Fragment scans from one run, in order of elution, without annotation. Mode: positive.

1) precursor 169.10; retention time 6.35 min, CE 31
154.83 4
152.17 4
151.06 89
150.10 16
141.16 30
140.11 5
137.05 100
136.13 6
133.05 3
131.99 5
126.08 2
123.15 15
109.19 4
107.08 7

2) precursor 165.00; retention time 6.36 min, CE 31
149.90 3
133.95 26
133.00 100
131.97 47
117.99 10

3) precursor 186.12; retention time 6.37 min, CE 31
170.01 31
169.01 48
168.12 35
167.05 77
158.16 13
157.05 23
153.94 100
153.15 15
143.08 25
141.13 13
140.14 15
139.09 14
126.07 17
110.08 79

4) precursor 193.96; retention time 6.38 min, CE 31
179.85 4
176.18 9
175.06 16
166.12 4
165.06 16
164.25 3
163.01 3
161.93 100
161.02 11
151.09 6
150.00 7
149.05 53
148.11 5
147.01 21

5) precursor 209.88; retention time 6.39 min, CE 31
195.58 2
192.07 3
191.06 3
181.99 3
179.93 2
177.88 100
167.07 4
164.02 6
163.16 4
139.13 4

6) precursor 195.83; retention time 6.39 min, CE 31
164.03 100

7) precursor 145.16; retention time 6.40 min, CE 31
127.02 100
101.95 4
100.99 4
99.06 24
98.19 3
85.12 19
84.29 2

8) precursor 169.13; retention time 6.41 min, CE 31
152.17 4
151.08 100
150.33 22
141.13 25
140.22 5
137.00 71
136.31 6
135.08 2
133.08 2
125.08 3
123.15 17
109.22 4
107.14 7

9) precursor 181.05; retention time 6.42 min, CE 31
163.07 7
162.04 5
153.08 2
152.06 6
149.03 100
135.11 19
134.12 63
133.18 38

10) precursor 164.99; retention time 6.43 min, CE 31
150.83 2
149.87 2
133.98 18
132.97 100
132.01 33
118.06 7

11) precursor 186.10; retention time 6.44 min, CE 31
170.01 43
169.07 52
168.24 43
167.06 100
157.14 24
153.98 28
153.18 15
149.23 11
143.04 22
141.08 15
140.14 12
139.13 20
126.08 14
110.16 90

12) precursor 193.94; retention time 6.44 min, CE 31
180.03 6
176.11 5
175.06 10
166.03 2
164.93 9
161.91 100
151.14 2
150.07 3
149.03 33
148.04 3
147.00 14

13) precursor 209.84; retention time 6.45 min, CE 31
192.09 2
191.06 3
181.98 2
180.00 2
177.86 100
167.05 4
164.08 6
163.08 5
139.17 4

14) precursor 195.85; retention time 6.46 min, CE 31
164.05 100

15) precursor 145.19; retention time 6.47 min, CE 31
127.04 100
101.96 5
101.06 4
99.07 27
98.19 3
85.12 17

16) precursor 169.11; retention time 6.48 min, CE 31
154.94 3
152.10 5
151.09 100
150.29 23
149.00 3
141.20 29
140.23 5
137.06 64
136.12 5
125.02 2
123.14 16
109.14 4
107.15 8

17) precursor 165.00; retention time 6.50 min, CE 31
133.97 12
132.96 100
132.06 23
118.01 5

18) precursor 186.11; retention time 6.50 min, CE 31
170.13 62
169.09 48
168.22 38
167.10 100
157.26 20
154.01 15
153.10 13
143.04 22
141.07 12
140.16 15
139.11 19
126.14 12
123.17 9
110.16 71

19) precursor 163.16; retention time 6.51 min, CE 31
150.00 6
145.11 6
135.11 3
133.94 63
131.96 100
131.04 33
130.01 6
119.03 9
118.00 23
117.20 5
115.99 2
107.09 18
105.06 2
89.07 5

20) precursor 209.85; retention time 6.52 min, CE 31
191.07 2
182.03 2
177.87 100
167.11 4
163.99 6
163.04 4
139.12 3

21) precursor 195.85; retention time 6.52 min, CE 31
163.97 100

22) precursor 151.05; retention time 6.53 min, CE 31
134.10 3
133.04 62
131.99 24
131.15 3
123.13 48
122.05 14
121.03 4
109.09 21
107.11 100
93.17 8

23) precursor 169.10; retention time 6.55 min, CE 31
154.86 2
152.11 4
151.12 100
150.30 18
148.99 4
141.10 31
140.10 2
136.99 51
125.09 2
123.14 16
109.24 4
107.17 7

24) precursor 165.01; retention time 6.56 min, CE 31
150.97 2
133.98 16
133.00 100
132.04 30
118.09 7

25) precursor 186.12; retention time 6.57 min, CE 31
170.02 66
169.04 80
168.18 30
167.03 100
157.11 26
153.97 12
151.03 11
143.11 19
141.07 11
140.10 13
139.15 18
123.15 12
110.04 85
104.17 10

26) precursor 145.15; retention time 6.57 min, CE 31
126.99 100
101.98 6
101.10 3
99.08 31
98.08 3
85.12 15

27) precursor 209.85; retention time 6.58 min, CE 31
177.86 100
167.13 3
163.99 7
163.02 4
139.09 3

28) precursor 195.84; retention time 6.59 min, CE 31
164.05 100

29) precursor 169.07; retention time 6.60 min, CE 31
152.14 4
151.08 100
150.22 15
148.99 4
141.11 33
140.17 4
136.99 37
136.13 3
125.11 2
123.14 15
109.21 4
107.20 8

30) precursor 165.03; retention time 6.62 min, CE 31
150.95 2
149.91 2
133.99 16
133.00 100
132.03 29
118.03 7

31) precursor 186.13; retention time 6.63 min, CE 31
170.05 84
169.02 90
168.18 46
167.03 100
157.11 28
154.00 10
151.10 12
149.14 12
143.00 23
140.17 10
139.13 18
123.22 18
110.12 75
104.09 10

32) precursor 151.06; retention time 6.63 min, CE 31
134.15 3
132.99 81
131.92 50
123.10 44
122.08 11
121.10 5
109.17 20
107.09 100
105.19 2
104.17 3
95.13 2
93.12 10

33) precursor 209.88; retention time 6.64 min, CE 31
195.69 2
177.89 100
167.07 3
164.00 6
163.07 4

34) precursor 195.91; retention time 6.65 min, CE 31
164.07 100

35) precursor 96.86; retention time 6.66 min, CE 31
79.02 100
69.20 14
55.16 8

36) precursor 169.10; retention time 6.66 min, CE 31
152.07 4
151.10 100
150.21 17
149.05 2
141.14 32
140.28 3
136.99 23
123.15 15
109.21 3
107.14 6

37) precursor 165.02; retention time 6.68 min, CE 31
150.83 2
149.89 3
147.07 4
133.97 22
133.00 100
131.99 41
118.07 9

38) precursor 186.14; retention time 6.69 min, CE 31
170.03 86
169.04 100
168.19 47
167.06 97
157.17 25
151.15 13
149.13 10
143.03 20
140.21 12
139.09 21
123.11 22
120.09 12
110.07 60
104.15 10

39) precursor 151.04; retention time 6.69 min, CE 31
133.00 100
131.93 56
123.12 34
122.11 9
121.07 3
109.19 20
107.21 89
104.13 2
93.16 9

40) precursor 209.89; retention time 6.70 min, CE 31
177.92 100
167.09 3
164.00 6
163.01 4
139.08 3

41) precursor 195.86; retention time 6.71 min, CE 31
163.99 100

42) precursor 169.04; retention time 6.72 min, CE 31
152.16 3
151.09 100
150.20 17
148.97 3
141.12 32
140.26 5
137.07 16
123.11 14
109.19 4
107.11 8

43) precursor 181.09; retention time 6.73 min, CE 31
164.06 3
163.09 16
162.02 6
153.11 4
152.11 7
148.94 100
135.07 26
134.15 77
133.14 43
132.24 3

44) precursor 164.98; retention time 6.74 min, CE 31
150.93 2
149.91 3
146.95 8
146.02 2
134.96 2
133.97 31
133.01 100
132.02 51
118.07 12

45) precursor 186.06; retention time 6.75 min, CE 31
170.11 89
169.09 89
168.31 53
167.10 100
157.14 24
153.07 11
151.16 11
143.09 21
139.12 23
123.18 20
120.12 12
110.14 67
104.12 11
95.11 9

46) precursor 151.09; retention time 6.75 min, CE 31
134.11 3
133.01 100
131.97 65
124.26 3
123.18 35
122.11 8
121.07 3
109.07 22
107.09 100
105.18 2
104.14 2
95.12 2
93.12 8
89.06 3

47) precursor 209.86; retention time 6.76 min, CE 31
195.67 2
192.05 3
191.09 2
177.89 100
167.10 3
164.07 6
163.08 5
139.06 3

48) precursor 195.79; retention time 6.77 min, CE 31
178.04 2
177.08 2
164.01 100

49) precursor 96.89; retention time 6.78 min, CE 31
79.01 100
69.19 7
54.98 7

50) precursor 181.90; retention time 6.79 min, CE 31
164.11 10
163.09 10
162.03 3
154.06 5
153.09 4
150.01 6
148.96 44
136.13 5
135.14 43
134.14 100
133.11 43

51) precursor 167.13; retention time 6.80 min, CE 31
150.17 15
149.07 78
148.20 8
139.09 26
138.20 13
134.99 100
125.08 10
124.11 5
123.04 16
121.09 63
120.09 99
109.11 6
107.05 9
105.16 6

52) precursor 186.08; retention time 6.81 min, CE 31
170.01 100
169.05 80
168.20 41
167.09 84
157.09 20
151.21 10
149.11 8
142.89 18
140.10 9
139.07 18
123.21 19
120.11 12
110.10 49
104.16 10

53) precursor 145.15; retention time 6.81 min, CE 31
127.03 100
126.18 5
117.07 2
103.10 3
101.97 7
99.10 30
98.16 3
85.14 18

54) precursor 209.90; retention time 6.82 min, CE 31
192.06 3
177.91 100
167.14 3
163.99 7
163.01 5
139.19 4

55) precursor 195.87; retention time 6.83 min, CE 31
178.07 5
177.05 3
164.00 100
151.08 3

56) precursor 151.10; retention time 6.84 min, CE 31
134.12 3
133.01 100
132.00 83
131.38 8
123.13 35
122.19 8
121.04 2
109.12 22
107.10 99
104.08 2
93.12 10

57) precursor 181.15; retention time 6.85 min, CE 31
164.11 4
163.08 16
162.05 7
161.01 2
153.11 3
152.14 7
148.96 42
136.14 3
135.09 28
134.15 100
133.12 50
132.23 2

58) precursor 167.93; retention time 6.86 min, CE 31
151.12 16
150.03 100
149.12 39
140.16 16
139.10 19
138.35 3
135.98 5
134.96 24
125.14 7
123.07 10
122.15 8
121.14 26
109.09 4
107.12 8

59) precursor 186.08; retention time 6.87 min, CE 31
170.01 100
169.08 88
168.20 45
167.07 85
157.07 17
151.08 11
149.13 8
143.04 19
139.10 19
123.14 23
120.07 12
110.10 51
104.14 10
95.06 8

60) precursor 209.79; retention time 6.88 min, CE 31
192.05 5
191.09 5
182.04 3
179.97 2
177.93 100
167.10 7
163.97 7
163.02 13
139.19 7

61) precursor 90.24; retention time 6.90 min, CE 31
73.13 7
72.13 100
62.16 51
61.42 15
59.09 2

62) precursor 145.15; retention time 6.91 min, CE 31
126.98 100
117.15 3
103.09 3
101.99 9
99.09 28
98.10 4
85.12 20

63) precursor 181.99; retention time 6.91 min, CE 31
164.98 3
163.97 30
163.24 13
162.00 4
154.18 6
153.11 4
150.09 3
149.01 9
139.28 2
136.12 6
135.10 46
134.15 100
133.14 51
105.14 3

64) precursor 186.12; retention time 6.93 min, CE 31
170.05 100
169.02 70
168.23 34
167.08 56
157.14 9
151.14 11
142.97 18
140.06 7
139.16 11
123.10 19
120.12 11
110.03 31
104.13 11
95.17 7

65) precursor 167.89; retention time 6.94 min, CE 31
151.17 11
149.98 100
149.01 33
140.16 14
139.10 17
136.09 3
135.02 7
125.10 7
123.19 10
122.27 10
121.10 28
109.16 4
107.10 8
105.09 3

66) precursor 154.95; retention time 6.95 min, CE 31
137.07 100
136.01 53
127.19 12
126.30 8
122.97 21
113.17 7
111.15 6
110.15 11
109.17 40
108.08 7
99.09 6
97.18 6
95.20 15
93.16 22

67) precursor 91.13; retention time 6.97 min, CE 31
73.14 100
72.12 7
63.13 3
62.05 2
59.21 2

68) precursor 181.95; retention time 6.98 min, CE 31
165.13 2
163.96 38
163.24 17
162.06 4
161.03 2
154.07 6
153.03 3
148.91 4
140.07 2
136.19 6
135.11 46
134.14 100
133.14 55

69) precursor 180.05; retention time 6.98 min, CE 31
163.11 72
161.98 62
161.01 26
152.10 26
150.91 76
148.00 6
146.96 20
145.05 4
135.12 19
134.10 70
133.09 100
132.10 8
123.14 4
105.16 5

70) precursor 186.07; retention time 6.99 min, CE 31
170.04 100
169.10 62
168.33 34
167.09 56
157.10 12
151.09 8
142.90 21
139.12 11
123.13 16
120.09 15
110.13 29
104.16 10
95.10 11
77.09 8

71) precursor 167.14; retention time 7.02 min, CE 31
150.04 17
149.04 80
147.99 12
139.10 32
138.09 14
135.04 6
125.17 13
123.13 20
122.17 7
121.11 70
120.07 100
109.20 6
107.14 15
105.03 9

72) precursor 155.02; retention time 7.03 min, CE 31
138.23 5
137.06 100
136.00 27
127.10 9
126.06 6
123.02 7
119.20 5
113.21 7
110.13 12
109.17 33
108.24 7
97.16 5
95.11 9
93.18 23

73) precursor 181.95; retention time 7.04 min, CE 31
165.06 3
163.96 53
163.29 17
161.98 3
161.00 2
154.10 4
153.07 4
149.12 3
140.14 2
136.10 7
135.10 43
134.11 100
133.14 50

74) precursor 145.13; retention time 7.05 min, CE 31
127.09 100
126.27 6
117.18 3
103.20 4
101.98 14
99.10 29
98.16 4
85.16 24

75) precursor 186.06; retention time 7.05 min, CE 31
170.11 100
169.07 72
168.27 25
167.08 50
157.09 12
151.16 7
142.89 22
139.14 12
123.20 13
120.11 11
110.15 25
104.15 10
95.03 9
77.12 7

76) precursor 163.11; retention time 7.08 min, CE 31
147.18 4
145.94 49
145.04 28
143.98 10
135.98 6
135.06 6
133.97 8
131.94 16
119.09 20
118.03 5
117.07 14
107.06 100
101.08 7
89.07 29

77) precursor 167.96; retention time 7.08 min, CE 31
151.13 14
150.00 100
149.03 51
140.15 17
139.03 23
125.13 9
124.25 3
123.11 15
122.14 16
121.12 36
111.21 4
109.19 5
107.10 7
105.11 5

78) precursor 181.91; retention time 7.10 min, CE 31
165.12 2
164.00 61
163.26 18
162.11 3
160.96 2
154.16 4
153.07 3
136.22 6
135.14 46
134.15 100
133.19 49

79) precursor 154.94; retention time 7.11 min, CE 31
138.15 7
137.02 100
135.98 65
127.11 10
126.09 8
123.07 4
113.19 6
111.07 8
110.10 11
109.10 34
108.27 7
97.13 4
95.20 12
93.13 20

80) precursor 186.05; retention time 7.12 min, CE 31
169.98 100
169.06 59
168.21 21
167.06 51
157.08 10
151.13 8
142.87 20
139.14 10
123.22 12
120.12 15
110.12 26
104.15 9
95.06 10
77.06 6

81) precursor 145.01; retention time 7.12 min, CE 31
127.11 100
126.24 10
117.10 3
103.15 4
101.95 18
101.02 2
99.09 31
98.22 7
85.18 25

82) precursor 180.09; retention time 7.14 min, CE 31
165.15 3
163.14 100
161.96 80
161.06 26
153.06 4
152.13 16
151.01 60
147.99 4
147.02 9
144.97 5
137.16 5
135.12 23
134.12 77
133.01 92

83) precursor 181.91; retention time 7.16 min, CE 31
163.95 62
163.28 22
162.00 3
154.16 6
153.05 3
136.14 6
135.12 42
134.13 100
133.19 51

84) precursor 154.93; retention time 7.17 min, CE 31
137.05 100
135.98 87
127.20 12
126.07 8
122.04 5
113.17 11
111.15 9
110.09 12
109.14 37
108.14 7
99.05 6
97.20 5
95.12 12
93.10 22

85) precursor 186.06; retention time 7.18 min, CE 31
170.01 100
169.07 69
168.22 31
167.08 56
157.10 10
150.99 10
143.04 15
139.19 10
123.24 19
120.09 14
110.12 27
104.10 10
95.06 9
77.15 7

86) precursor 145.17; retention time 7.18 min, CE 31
127.04 100
117.11 2
103.11 3
102.00 13
101.16 2
99.09 25
98.15 4
85.16 25

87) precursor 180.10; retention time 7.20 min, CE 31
163.07 97
162.00 80
161.20 26
152.08 19
151.03 48
150.17 4
146.97 6
145.12 4
137.20 4
135.09 25
134.13 100
133.09 79
132.17 8
105.13 4

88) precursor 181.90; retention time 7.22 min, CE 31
163.97 56
163.31 19
162.07 4
154.16 5
152.94 4
136.21 6
135.13 39
134.14 100
133.11 42

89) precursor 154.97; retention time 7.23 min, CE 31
138.14 5
137.04 100
136.00 65
127.02 10
125.99 10
122.12 5
113.17 8
110.12 11
109.11 37
108.15 7
99.12 6
97.18 5
95.08 12
93.16 18

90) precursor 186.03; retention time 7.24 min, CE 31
170.08 100
169.07 45
168.32 28
167.05 53
157.04 13
151.02 8
142.90 19
139.13 15
123.22 8
120.08 11
110.18 26
104.06 9
95.04 9
77.12 6

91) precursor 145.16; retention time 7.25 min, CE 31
127.07 100
126.26 5
103.10 2
102.04 11
99.08 30
98.21 4
85.13 22

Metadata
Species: Rattus norvegicus
Mass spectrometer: Thermo Q Exactive Orbitrap
Run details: material: brain tissue; method: positive mode, reversed phase C18-PFP; chromatography: Reversed phase; ACE Excel 2 C18-PFP (100 x 2.1mm, 2um)
Data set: Cocaine administration and withdrawal
